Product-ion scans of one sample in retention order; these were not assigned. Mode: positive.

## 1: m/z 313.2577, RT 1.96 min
109.1251,443
137.1544,388
158.9905,332
165.1509,215
191.1782,253
204.9908,225
225.0532,310
239.0871,200
250.0845,380
252.0388,206
266.0182,219
275.3033,243
276.2718,204
277.1300,325
285.7886,434
286.0513,283
293.1941,999
294.8856,330
295.2440,340
296.0182,273
296.8582,220
311.0562,257

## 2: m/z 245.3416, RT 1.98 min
103.1424,127
120.0266,999
147.1458,240
152.9679,200
159.1157,128
161.0047,149
173.0270,202
177.1157,212
183.0572,281
184.8031,123
188.9740,264
196.9606,189
200.0521,123
200.8027,172
201.9361,155
203.8023,123
217.0545,906
225.1331,189
226.1049,157
227.1469,212
227.9046,352
229.1150,174

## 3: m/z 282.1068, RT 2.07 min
125.0390,144
135.1311,188
137.0201,159
149.1315,151
153.0437,258
163.0954,209
167.1505,147
177.2281,168
180.0327,581
181.0219,118
205.0525,199
220.0154,125
245.1416,360
246.0870,135
247.1971,999
248.1293,146
249.0276,277
262.0537,161
263.1853,876
264.1252,255
265.2281,694
266.2447,121

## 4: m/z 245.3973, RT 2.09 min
107.1467,167
120.0854,750
166.9529,138
172.9454,92
173.9592,137
181.0531,97
184.8231,135
185.0238,421
189.0967,201
197.0424,340
202.0473,85
211.9972,390
214.9782,255
217.0768,999
225.0843,150
225.9040,154
226.0828,259
226.7820,106
226.9830,151
228.0844,128
228.8703,269
229.9557,141

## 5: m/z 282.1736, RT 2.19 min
120.9797,155
125.0505,97
149.0900,144
151.1728,150
152.8423,103
163.1487,289
165.1154,121
177.0467,190
180.0244,551
191.2144,166
205.1738,197
220.1601,114
222.0641,126
245.1620,291
247.1993,766
248.2536,144
249.0839,379
249.9403,106
263.1766,999
263.9889,202
265.1946,638
266.2379,155

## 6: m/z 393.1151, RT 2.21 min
134.0474,299
149.0494,354
167.0073,151
207.0694,184
209.0154,153
226.0247,170
249.1696,171
267.0829,391
268.0885,999
269.0851,409
269.3225,154
279.1055,312
291.1111,159
309.1428,211
322.2061,356
323.1351,318
335.1693,388
345.3662,149
347.2413,192
371.2988,145
376.2286,314
377.2501,203

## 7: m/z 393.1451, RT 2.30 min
134.0995,187
148.9444,999
149.9718,151
166.9931,253
185.0370,209
211.0462,199
213.1365,138
249.1318,352
267.1285,546
268.1029,888
269.1509,696
278.7759,250
279.0361,369
309.2221,172
323.2288,189
331.8969,291
333.7181,173
335.2147,156
370.2271,231
371.3973,164
374.8703,179
376.2246,206

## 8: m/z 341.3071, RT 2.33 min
109.1266,370
125.1203,473
135.1006,321
151.1999,307
156.9611,275
177.0396,646
194.0795,400
214.9836,427
247.2884,320
265.0283,335
266.1898,245
280.1886,329
282.2179,670
283.9861,367
294.9022,301
304.9905,454
321.0542,556
322.1332,999
323.0673,414
323.9936,334
327.1490,314
329.8678,365

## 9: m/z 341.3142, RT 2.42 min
119.1155,172
123.1110,406
193.0162,281
201.0739,161
217.1831,159
249.2092,236
265.1917,603
267.2958,184
280.2966,173
281.0917,384
282.2331,608
283.3342,195
285.1529,618
299.8340,159
307.1041,285
309.0657,159
312.1885,489
313.0840,335
313.9957,162
322.1764,999
323.2103,223
325.0197,441

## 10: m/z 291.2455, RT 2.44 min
123.0635,209
150.9890,62
179.0083,54
192.9972,255
195.0204,180
199.1156,46
204.9941,76
212.9724,42
219.9594,40
220.9905,68
227.0914,84
240.1712,92
243.1486,60
245.0195,121
248.9956,68
255.0599,84
258.0813,59
261.0916,50
272.1069,184
273.0531,999
274.0677,146
275.9595,47

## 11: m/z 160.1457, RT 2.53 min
106.9869,38
114.9870,181
124.9904,158
140.9587,184
141.9211,999
149.0520,71

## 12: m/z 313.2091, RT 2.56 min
103.0789,515
105.9904,354
121.0531,428
137.1251,523
150.0559,360
151.0573,506
165.2160,403
175.1107,360
180.9839,414
237.0645,355
243.1422,403
248.9954,970
252.7502,443
257.1176,703
266.0510,549
279.1424,370
282.0843,382
286.1778,348
292.9427,568
293.2175,409
295.1819,999
311.0283,587

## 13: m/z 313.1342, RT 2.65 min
103.1309,351
107.1044,244
109.0712,339
123.1021,336
137.0432,240
187.1881,214
190.9597,219
217.1465,241
219.2327,351
239.1967,999
249.0371,235
251.0664,374
253.0283,345
257.1634,374
276.0571,467
277.1257,586
281.2097,223
293.1722,727
294.1237,223
295.1044,894
296.1176,254
296.7300,248

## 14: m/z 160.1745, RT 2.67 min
107.9223,48
113.1169,414
114.9519,343
140.9086,147
141.9244,999
150.0219,173

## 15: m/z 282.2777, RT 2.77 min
111.1168,167
123.1625,132
135.0319,213
149.0999,155
163.1683,319
177.1465,149
179.1467,103
180.0159,237
189.0250,116
205.1491,319
207.1703,143
221.0809,266
221.9272,140
245.2013,201
247.1935,987
248.1015,189
249.0356,276
262.1941,98
263.1050,722
263.2920,91
264.1765,348
265.2043,999

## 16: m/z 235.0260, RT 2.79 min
121.0290,367
137.1069,206
146.9535,163
148.9281,316
157.8952,233
159.0801,415
161.1943,250
173.0229,340
174.9782,999
175.1497,215
176.9906,165
187.2094,305
189.0741,575
189.9137,688
191.0698,646
193.0825,304
194.8033,228
202.9539,268
204.9590,180
206.9122,589
217.0980,649
219.0198,924

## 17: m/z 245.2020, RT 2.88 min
120.0139,876
131.0525,355
142.8969,343
149.1292,251
153.1157,266
157.1432,177
163.0195,310
175.0561,367
181.1203,249
183.0962,999
191.1006,206
197.0559,371
197.8911,170
211.0718,219
215.0155,585
215.9280,241
217.0792,617
224.0369,213
224.9674,437
227.0617,934
227.9301,227
228.7603,403

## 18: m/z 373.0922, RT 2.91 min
128.9920,79
147.0384,59
225.1367,453
225.9522,51
228.0792,229
240.9401,100
246.1455,173
253.1001,310
265.0816,397
266.0543,69
299.0985,53
309.0551,132
326.1292,58
327.1247,999
328.1151,244
332.0584,50
345.1716,735
346.2292,137
352.2642,53
354.3761,88
355.1088,838
356.1287,217

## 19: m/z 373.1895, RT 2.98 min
128.9669,74
225.0738,74
228.1172,167
229.0143,52
246.0882,189
253.1354,69
255.0157,49
259.0945,78
265.0815,324
266.1368,80
295.0298,83
309.1400,70
327.1507,946
328.0665,121
337.0294,63
343.0222,56
345.1638,685
346.1572,201
353.2422,61
355.1286,999
355.8756,48
356.1321,248

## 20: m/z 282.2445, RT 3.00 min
107.0543,131
109.1256,201
137.0630,115
149.1404,192
153.1037,106
163.0738,217
179.9715,430
195.1260,106
202.8656,110
205.0478,372
219.9243,152
221.8976,108
245.2214,219
247.1974,999
248.2990,124
249.0256,363
249.9864,159
262.1142,297
263.1849,776
264.0734,100
265.1660,726
266.1555,143

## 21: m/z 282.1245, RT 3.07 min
107.1127,107
121.1308,202
135.1223,140
137.0846,108
149.0981,225
153.0105,130
175.0550,111
177.1350,168
180.0064,698
193.0924,105
205.0403,256
220.0352,161
222.0551,112
245.1606,366
247.2028,889
248.2421,107
249.1158,148
255.2599,118
263.1677,999
264.2275,246
264.7798,128
265.2332,883

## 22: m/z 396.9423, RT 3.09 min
177.0082,55
205.0114,999
206.0255,48
271.1795,70
283.0396,50
307.0402,164
323.0269,107
325.1143,140
326.0385,53
335.0256,152
336.1210,51
337.9756,58
350.9367,80
351.1240,94
352.0171,74
353.0338,61
355.8709,85
369.0668,192
369.9663,77
377.0577,83
377.3420,65
378.3278,85

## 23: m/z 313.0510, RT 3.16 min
105.0218,26
109.1412,31
117.0869,53
134.0481,29
145.0330,657
146.0201,77
162.0147,20
173.0567,23
175.1033,48
176.0437,44
177.0036,999
178.0584,102
187.1160,21
188.0073,790
189.0520,55
206.0067,42
253.1793,27
275.1343,29
277.1089,24
293.1828,64
295.0263,38

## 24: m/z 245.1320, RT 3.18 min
102.1028,92
115.0218,105
120.0231,810
131.1155,113
158.9592,141
163.1592,109
164.9591,115
175.1731,196
184.0878,168
185.8901,93
191.8965,94
192.9594,90
198.0896,125
207.1770,129
215.0472,125
217.0753,999
223.0532,127
223.7716,143
226.0453,268
226.9343,123
228.9375,265
232.9015,260

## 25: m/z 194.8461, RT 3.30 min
112.0756,111
121.1164,350
137.0208,116
147.8969,921
148.9906,552
152.8652,467
164.8941,282
175.1358,999
176.9937,802
181.0528,280
193.1871,181

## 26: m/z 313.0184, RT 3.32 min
109.0147,258
123.1113,305
137.0880,214
144.9928,430
175.1465,141
176.0514,311
177.0536,841
187.0431,180
187.9712,982
239.1420,166
252.9943,136
257.2003,280
267.1926,205
270.1869,148
275.0642,166
277.9460,182
293.0955,999
293.9091,734
294.7823,163
295.1455,390
297.1043,145
310.8354,189

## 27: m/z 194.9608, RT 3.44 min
108.0068,256
126.0532,498
134.9907,188
136.0217,255
150.9292,118
163.0505,98
165.0833,58
174.9518,310
175.0722,109
176.0032,999
176.9398,538
178.0533,124
191.9593,134

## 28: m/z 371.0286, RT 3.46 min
128.9970,231
148.9907,216
206.8996,327
235.9779,627
256.9794,215
258.8776,210
259.0842,312
294.3687,214
297.0722,243
307.0845,999
312.0026,221
316.9407,385
333.8893,241
334.1718,275
351.9315,745
352.2704,218
352.9196,309
353.2169,411
353.8287,316
354.9857,315
357.8927,228
358.8999,232

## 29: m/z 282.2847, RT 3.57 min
121.0485,213
133.1170,131
135.1044,266
149.0920,206
151.1284,136
153.0367,139
163.1466,230
165.1273,110
180.0610,263
191.1307,87
204.9757,189
218.9365,94
223.1407,90
245.1122,193
247.2055,999
248.2648,203
249.1403,324
263.2188,727
264.1110,141
264.9106,89
265.1923,577
266.1657,115

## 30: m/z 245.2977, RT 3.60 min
120.1077,999
130.0173,158
135.1103,87
147.1121,76
166.0842,61
173.1157,74
184.9286,60
185.1207,67
189.0388,158
197.0397,154
199.1559,56
199.8960,84
200.9280,60
203.0844,87
215.0863,220
217.1394,247
222.9593,218
223.2475,119
225.0057,215
226.1652,223
227.0541,416
230.0378,97

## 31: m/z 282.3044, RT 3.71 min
125.0982,202
133.0485,102
134.1475,116
135.0796,147
163.1315,152
170.1315,115
177.1059,160
180.0727,198
205.0170,188
207.1605,172
219.9902,155
221.1210,126
222.1396,103
226.1169,109
245.1969,297
247.1856,641
248.9318,262
249.1543,96
262.0103,127
263.1196,650
264.0736,440
265.1931,999

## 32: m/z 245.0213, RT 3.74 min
100.0688,34
110.0062,56
120.1037,260
127.9906,26
142.0360,999
143.0251,99
154.1469,26
160.9438,29
169.0565,117
169.2038,45
197.8157,24
199.0176,30
200.0218,27
211.0477,255
217.0374,114
217.1690,31
225.0998,51
226.0203,75
227.1383,24
227.7721,58
228.9747,28
230.8364,41

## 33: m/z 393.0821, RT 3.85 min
148.9870,130
157.0719,39
172.0976,52
199.0921,41
204.0596,45
216.0393,443
227.1723,41
267.0732,81
268.1233,217
269.1404,114
279.0979,40
300.0469,999
301.0381,124
333.0891,78
343.0093,83
357.0329,48
361.0314,302
373.1021,110
374.0513,48
375.0946,497
376.0330,95
377.1108,62

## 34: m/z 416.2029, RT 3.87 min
168.0287,189
205.1467,104
271.0074,417
273.0726,101
293.9883,99
313.0254,113
330.1356,106
352.0487,104
354.9463,239
356.0603,999
357.0868,253
376.7799,124
378.0853,101
379.9930,119
384.0248,101
397.0534,241
397.7193,152
398.0720,407
398.9709,114
399.2243,170
412.0223,109
412.8689,100

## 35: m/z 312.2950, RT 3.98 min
117.0623,41
145.0455,665
146.0846,60
161.9940,20
175.0968,54
176.0638,34
177.0135,999
177.9822,89
187.9942,561
189.0308,78
206.0133,34
294.9384,25

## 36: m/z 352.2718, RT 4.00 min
188.9702,131
192.0326,144
210.9285,419
235.0843,185
261.9907,150
278.1234,125
290.9543,189
291.9908,145
298.7134,165
302.1844,148
307.1016,282
314.1826,134
316.0558,782
317.7931,124
319.9683,170
326.2405,141
331.9907,247
332.9169,136
333.2287,236
334.1524,999
335.0703,460
336.0393,142

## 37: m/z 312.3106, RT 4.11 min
109.0712,63
123.0417,64
145.0652,769
149.0747,58
151.0622,82
177.0187,999
177.9970,112
188.0058,802
188.8561,85
195.0623,51
205.9818,60
233.0278,69
265.0768,107
267.2138,72
274.9705,75
275.2376,57
282.0234,86
284.9789,64
287.9265,77
293.1288,252
294.0427,179
295.2857,160

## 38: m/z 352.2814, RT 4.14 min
219.0356,86
237.0404,62
243.0563,77
260.9553,75
261.2238,85
290.9518,174
291.7720,90
297.8974,62
304.9421,134
306.0218,71
307.1733,215
308.1594,66
315.0988,94
316.0083,58
316.9621,133
320.0677,62
325.0351,74
333.0262,999
334.0828,739
335.0341,309
336.0013,231
350.6817,122

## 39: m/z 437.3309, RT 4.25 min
304.0770,202
359.1634,120
375.8487,259
377.1049,300
377.9232,218
379.9966,999
380.9843,410
391.1378,159
391.9750,211
392.9874,180
394.0888,126
399.9979,189
401.0219,245
402.0141,180
403.0436,134
404.0923,121
411.0368,149
417.9630,366
419.1789,680
420.1115,709
421.1661,359
430.9161,126

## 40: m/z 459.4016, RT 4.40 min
133.0535,825
161.1412,161
177.0238,999
178.0572,153
221.0503,255
239.0844,184
283.0709,312
309.0505,133
327.1050,151
353.2639,138
371.1873,335
399.1026,130
415.1782,829
422.0751,308
423.1853,171
427.0259,333
428.0705,282
433.0813,314
440.1769,244
441.0735,691
442.0280,727
443.0251,259

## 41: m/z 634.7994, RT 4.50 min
311.0033,198
329.0051,999
329.9955,184
530.0057,26

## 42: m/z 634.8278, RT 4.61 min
311.0156,233
311.9650,25
329.0233,999
330.0036,199
513.1174,21
573.2449,24
575.0254,40
599.9512,26
616.0194,29
617.1724,39
618.2553,21
633.1395,26

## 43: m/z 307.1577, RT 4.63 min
217.0336,138
219.0210,54
242.9913,204
245.0714,114
261.0232,340
262.1659,21
270.9889,110
287.0339,48
288.0741,38
288.9869,999
290.0301,65

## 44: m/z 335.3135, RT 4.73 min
245.0534,24
261.0212,27
271.0139,66
286.9911,94
288.0091,53
289.0592,280
290.0380,89
298.9990,525
300.0548,102
316.0767,105
317.0204,999
318.0161,189

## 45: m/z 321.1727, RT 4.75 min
133.0821,176
161.1044,119
191.1261,200
201.1235,124
231.0198,167
247.0843,112
259.1528,134
261.0700,128
267.3047,135
272.9644,130
277.1054,166
278.9617,130
283.0886,509
290.1294,119
291.9850,110
293.1926,184
301.0538,999
302.1100,383
302.6782,120
303.0457,439
304.2049,256
306.9763,118

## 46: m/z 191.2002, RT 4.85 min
119.1117,99
144.8958,447
146.9281,103
161.0117,47
162.0179,38
163.0484,999
172.1469,149
189.1600,184

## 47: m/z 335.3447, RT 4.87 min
150.9530,61
182.0464,53
217.9810,56
244.9874,91
257.0203,38
274.9846,43
276.0015,68
278.0490,36
286.9912,55
288.0448,34
289.0843,186
289.9828,63
291.0124,35
293.0145,50
299.0247,337
300.1129,71
304.2077,36
305.9759,36
316.0621,251
317.0303,999
318.0267,168
332.9253,39

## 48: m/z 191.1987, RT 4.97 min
108.9894,999
143.0132,563
161.0788,679

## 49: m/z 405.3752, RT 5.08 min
247.1493,149
247.9804,34
251.0822,488
252.1390,37
265.1349,999
266.1585,164
341.1901,52
359.2264,266
360.1287,41
369.1180,36
372.9906,20
386.2434,20
387.1328,397
388.1894,124
389.1766,228
394.7725,21

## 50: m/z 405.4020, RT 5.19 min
245.1455,132
247.1189,211
251.0900,316
263.1194,136
265.1332,637
266.1785,70
319.1488,37
341.1805,65
343.1393,33
359.2034,209
360.2142,57
361.1712,34
367.1498,33
369.1649,67
371.2226,88
385.1906,268
386.1589,142
387.1764,631
388.1797,191
389.1673,999
395.1550,78
395.6853,40

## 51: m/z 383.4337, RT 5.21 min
187.1245,27
189.1370,39
221.1566,22
293.1946,20
309.1723,22
311.1733,121
327.1947,58
329.1859,400
330.2062,22
345.2086,127
346.2874,30
347.1668,999
348.1412,66
363.1708,315
364.1786,90
365.1566,426
366.0703,23

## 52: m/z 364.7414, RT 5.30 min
187.1398,55
189.1053,76
201.1657,54
203.0638,49
205.1129,42
221.0819,49
229.1281,41
235.0610,41
241.1944,38
259.0776,54
287.0292,67
293.1491,39
309.1368,128
311.1669,211
318.9902,58
327.1855,266
328.1461,66
329.1486,547
345.1260,677
346.1146,161
347.1849,999
348.1234,44

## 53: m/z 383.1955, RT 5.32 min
187.1937,29
189.1347,56
205.1221,24
265.1511,31
293.1766,22
311.1984,145
312.1475,38
329.1692,584
330.2304,154
345.1563,31
347.1931,999
348.1714,211
363.1961,39
365.1501,577
366.1382,80

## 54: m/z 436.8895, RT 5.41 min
232.9738,198
234.0657,75
251.1583,124
263.0362,166
265.1587,221
281.0130,97
305.1430,87
359.1785,84
377.2286,191
378.2103,71
387.1677,270
389.1548,113
391.1649,332
401.2039,250
403.1720,183
404.1300,83
405.1817,631
417.1215,999
418.1424,293
419.1576,781
420.1772,224
421.1893,106

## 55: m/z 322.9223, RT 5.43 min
233.9158,38
243.0117,157
244.0294,51
259.0090,74
261.1172,120
262.1254,48
275.0456,438
275.8185,25
276.0293,93
277.0784,35
281.1371,23
288.9821,263
289.9579,25
303.0186,999
304.0160,182
305.1010,53

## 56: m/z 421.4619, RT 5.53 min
261.1658,82
263.1255,65
305.1574,82
319.1173,127
320.1346,24
331.1213,21
359.1510,31
385.1483,42
386.0009,26
389.1671,38
402.1946,33
403.1451,999
404.1581,221
405.1939,133

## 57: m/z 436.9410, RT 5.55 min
233.0998,73
247.0886,81
259.0083,190
265.1343,271
266.1573,109
333.2563,88
347.1683,82
368.9333,90
375.1763,214
378.1395,82
389.1783,127
391.1900,95
392.1483,87
399.0248,92
401.1877,102
403.1762,275
404.2095,95
405.1833,135
417.1352,905
418.1702,280
419.1617,999
420.0841,282

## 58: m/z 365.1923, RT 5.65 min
123.1441,30
145.1334,33
147.0795,54
177.0927,53
187.1154,53
189.1171,85
211.0780,28
220.9951,50
223.1382,32
241.1016,28
275.1133,35
277.1882,32
293.1429,73
311.1646,226
312.1279,80
327.0826,53
329.1445,693
330.1586,180
330.3041,31
345.0494,60
347.1702,999
348.2096,191

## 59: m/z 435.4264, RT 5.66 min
247.1907,133
251.1041,237
252.2467,39
264.7897,30
265.1398,999
266.0857,118
345.0375,38
345.9314,30
357.1551,128
371.2640,144
372.1201,42
375.1479,881
376.1704,216
377.1095,53
389.1565,717
390.2334,98
397.9943,51
416.0854,72
417.1826,424
418.0573,71
418.3963,31
419.0878,60

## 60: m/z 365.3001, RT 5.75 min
187.1185,33
189.0969,72
293.1833,35
311.1829,96
312.1801,26
329.1710,524
330.1948,168
345.1436,44
347.1504,999
348.1786,185

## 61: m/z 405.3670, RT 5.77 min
175.1706,65
247.1046,541
263.1445,104
265.1351,704
266.1582,110
317.0190,104
318.9542,96
345.0525,125
353.1103,81
354.1718,114
359.1698,106
360.0802,103
362.0137,116
369.1030,256
372.1418,441
372.9971,64
373.2371,80
382.0826,86
386.1263,370
387.1321,999
388.1411,167
392.2239,61

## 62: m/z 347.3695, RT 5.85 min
119.0796,36
145.1097,32
147.0974,62
187.1086,50
189.1442,147
201.1097,56
205.1111,53
215.0938,30
221.0669,42
241.1090,35
249.0879,62
251.1425,29
265.1901,37
275.1596,36
287.1431,30
293.1126,102
294.0673,34
311.1833,354
312.1537,48
328.1834,55
329.1789,999
330.1631,270

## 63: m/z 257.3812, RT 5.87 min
169.0197,27
173.0061,29
183.0146,81
195.0100,30
196.9946,96
198.0672,74
198.9146,42
200.9806,213
211.0247,123
212.9903,36
214.9999,65
225.0079,146
227.1158,22
229.0189,999
230.0590,77
238.9527,440
239.8271,72
241.9538,47
242.9841,98

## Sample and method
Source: Fungi
Instrument: amaZon X
Preparation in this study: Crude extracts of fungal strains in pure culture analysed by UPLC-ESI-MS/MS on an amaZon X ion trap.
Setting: root endosphere isolate
Method: UPLC-ESI-MS/MS, amaZon X
Material: crude extract of pure fungal culture
Dataset: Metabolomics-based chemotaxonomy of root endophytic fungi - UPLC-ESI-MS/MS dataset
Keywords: Endophytes, Fungi
Repository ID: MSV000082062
